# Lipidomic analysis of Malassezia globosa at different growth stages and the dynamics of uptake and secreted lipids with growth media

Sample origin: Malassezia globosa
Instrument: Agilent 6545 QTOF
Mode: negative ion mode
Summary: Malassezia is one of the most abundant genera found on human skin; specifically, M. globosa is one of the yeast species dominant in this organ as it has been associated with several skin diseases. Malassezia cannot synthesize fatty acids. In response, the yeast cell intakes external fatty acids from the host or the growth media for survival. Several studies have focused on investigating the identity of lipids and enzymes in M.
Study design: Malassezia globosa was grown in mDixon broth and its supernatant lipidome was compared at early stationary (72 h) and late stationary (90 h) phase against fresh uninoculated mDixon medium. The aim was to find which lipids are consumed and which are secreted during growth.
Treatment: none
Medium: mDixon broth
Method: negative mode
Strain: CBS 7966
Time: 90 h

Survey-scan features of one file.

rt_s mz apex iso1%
1427 566.382 2.5e3 53
1427 659.401 2.0e3 35
1427 458.313 3.7e3 -
1427 187.003 2.6e3 -
1427 275.056 2.2e3 -
1428 291.051 8.3e3 -
1428 457.300 1.3e4 -
1428 219.049 1.0e4 -
1428 239.060 8.9e3 -
1428 204.997 6.2e3 -
1428 529.464 2.9e3 44
1428 428.271 2.0e3 -
1428 429.268 8.0e3 -
1428 144.052 2.5e3 -
1428 319.100 2.0e3 -
1428 761.600 1.3e4 62
1428 165.041 7.7e3 -
1428 218.053 5.2e3 -
1428 313.079 5.1e3 -
1428 304.052 2.2e3 -
1428 314.080 2.1e3 -
1429 290.055 5.7e3 -
1429 145.049 4.8e3 -
1429 191.000 3.3e3 -
1429 186.007 2.2e3 -
1429 233.009 3.0e3 -
1429 105.017 2.9e3 -
1429 565.380 4.9e3 -
1429 456.303 3.3e3 -
1430 204.000 3.6e3 -
1430 657.395 1.7e4 -
1431 417.323 5.1e3 -
1431 430.271 2.0e3 -
1431 223.029 7.2e3 -
1431 658.398 7.6e3 -
1432 1823.431 8.2e3 161
1432 297.048 4.8e3 -
1432 371.067 3.4e3 -
1432 460.316 3.3e3 -
1432 1937.426 2.3e3 154
1439 485.316 2.6e3 -
1439 471.382 2.1e3 -
1445 515.322 2.7e3 -
1446 415.322 2.3e3 -
1448 415.310 2.5e3 -
1449 445.318 4.3e3 -
1449 415.316 2.2e3 -
1449 1826.431 2.2e3 -
1450 205.014 2.2e3 -
1450 305.048 2.8e3 -
1450 1898.452 2.7e4 144
1450 318.104 2.5e3 -
1450 1827.430 2.3e3 -
1451 219.049 1.3e4 6
1451 1897.450 1.3e4 -
1451 218.053 7.1e3 -
1451 371.067 6.0e3 26
1451 145.049 5.7e3 -
1451 144.052 3.0e3 -
1451 201.056 2.2e3 -
1451 217.052 2.2e3 -
1451 290.055 9.2e3 -
1451 191.000 5.0e3 -
1451 304.051 2.7e3 -
1451 319.101 2.3e3 -
1451 1176.783 2.1e3 63
1451 291.051 1.2e4 -
1451 105.017 3.6e3 -
1451 289.059 2.1e3 -
1452 233.009 2.1e3 -
1452 529.464 3.5e3 -
1452 456.303 2.8e3 -
1452 428.272 2.0e3 -
1452 429.269 6.2e3 -
1453 457.300 1.1e4 -
1453 1825.430 2.3e3 -
1454 489.320 2.1e3 -
1454 501.362 3.2e3 -
1454 149.009 3.0e3 -
1455 485.317 3.1e3 -
1455 415.308 2.5e3 -
1455 659.401 2.4e3 -
1456 416.324 2.4e3 -
1457 657.395 1.8e4 -
1457 413.309 3.0e3 -
1457 134.894 2.6e3 -
1457 132.923 2.7e3 -
1458 458.315 4.0e3 -
1458 1542.356 2.5e3 88
1458 488.313 9.8e3 -
1458 461.312 3.8e3 -
1459 474.316 2.2e3 -
1459 486.313 1.5e4 -
1459 415.315 3.0e3 -
1459 461.329 2.3e3 41
1459 755.626 2.0e3 -
1460 459.315 7.3e3 46
1460 487.362 2.3e3 -
1460 527.450 2.3e3 47
1460 134.865 2.1e3 -
1460 658.398 8.1e3 -
1460 429.304 2.4e3 -
1461 446.320 2.0e3 -
1462 1971.468 8.8e3 -
1462 1972.470 1.8e4 133
1463 311.170 3.1e3 -
1463 509.318 2.4e3 -
1464 458.303 2.3e3 -
1464 277.054 2.3e3 -
1465 219.049 1.5e4 10
1465 290.055 1.1e4 -
1465 204.997 7.4e3 -
1465 289.058 3.0e3 -
1465 529.464 3.0e3 46
1465 217.052 2.3e3 -
1465 265.052 2.2e3 -
1465 218.053 8.8e3 -
1465 130.000 7.0e3 -
1465 145.048 5.7e3 -
1465 305.048 4.4e3 -
1465 115.002 2.9e3 -
1465 1175.779 2.8e3 99
1465 144.052 3.8e3 -
1465 319.100 3.1e3 -
1465 318.103 2.3e3 -
1465 275.056 2.3e3 -
1466 761.600 9.9e3 -
1467 566.383 3.2e3 -
1468 115.921 4.0e3 -
1468 763.602 3.9e3 -
1468 240.061 3.2e3 -
1468 460.318 3.0e3 -
1468 314.080 3.2e3 -
1469 461.312 3.3e3 35
1469 461.325 2.1e3 -
1469 486.314 1.1e4 -
1470 371.067 7.0e3 30
1470 224.029 3.0e3 -
1471 459.315 6.3e3 -
1471 461.329 2.3e3 -
1471 487.310 2.3e4 30
1472 473.313 6.5e3 -
1472 413.309 2.4e3 -
1472 458.315 3.3e3 -
1473 762.603 6.6e3 -
1473 113.003 2.4e3 -
1473 239.060 1.2e4 -
1474 204.000 5.1e3 -
1474 277.055 2.9e3 -
1474 191.000 5.2e3 -
1474 319.100 3.2e3 -
1474 291.052 1.4e4 -
1474 290.055 9.8e3 -
1474 144.052 3.8e3 -
1474 730.621 2.8e3 -
1474 217.053 2.3e3 -
1475 305.048 4.3e3 -
1475 304.051 3.6e3 -
1475 318.104 2.8e3 -
1475 289.059 2.8e3 -
1475 264.056 2.0e3 -
1476 297.048 8.8e3 32
1476 223.029 1.4e4 -
1476 565.380 6.5e3 -
1477 313.079 8.0e3 -
1477 130.017 3.9e3 -
1477 132.868 2.2e3 -
1478 293.179 4.5e3 -
1478 458.317 3.1e3 -
1478 472.316 2.5e3 -
1478 487.311 1.4e4 -
1479 486.313 7.6e3 -
1479 460.317 2.4e3 -
1479 488.313 4.3e3 38
1479 453.290 4.2e3 -
1479 165.041 1.0e4 -
1480 729.618 4.2e3 -
1480 452.296 4.0e3 -
1480 139.007 2.2e3 -
1481 277.054 3.7e3 -
1481 158.012 4.2e3 -
1481 265.052 2.7e3 -
1481 319.100 2.6e3 -
1481 318.103 2.5e3 -
1481 117.000 2.2e3 -
1481 305.104 2.0e3 -
1482 104.021 2.3e3 -
1482 451.293 1.0e4 -
1482 128.999 2.3e3 -
1483 746.615 3.9e3 -
1483 445.318 2.9e3 -
1483 241.058 2.0e3 -
1484 488.313 3.2e3 -
1484 1272.135 3.5e3 95
1485 486.313 4.9e3 -
1485 337.207 2.4e3 -
1485 315.077 2.0e3 -
1486 103.058 2.2e3 -
1486 133.010 2.4e3 -
1487 205.014 2.6e3 -
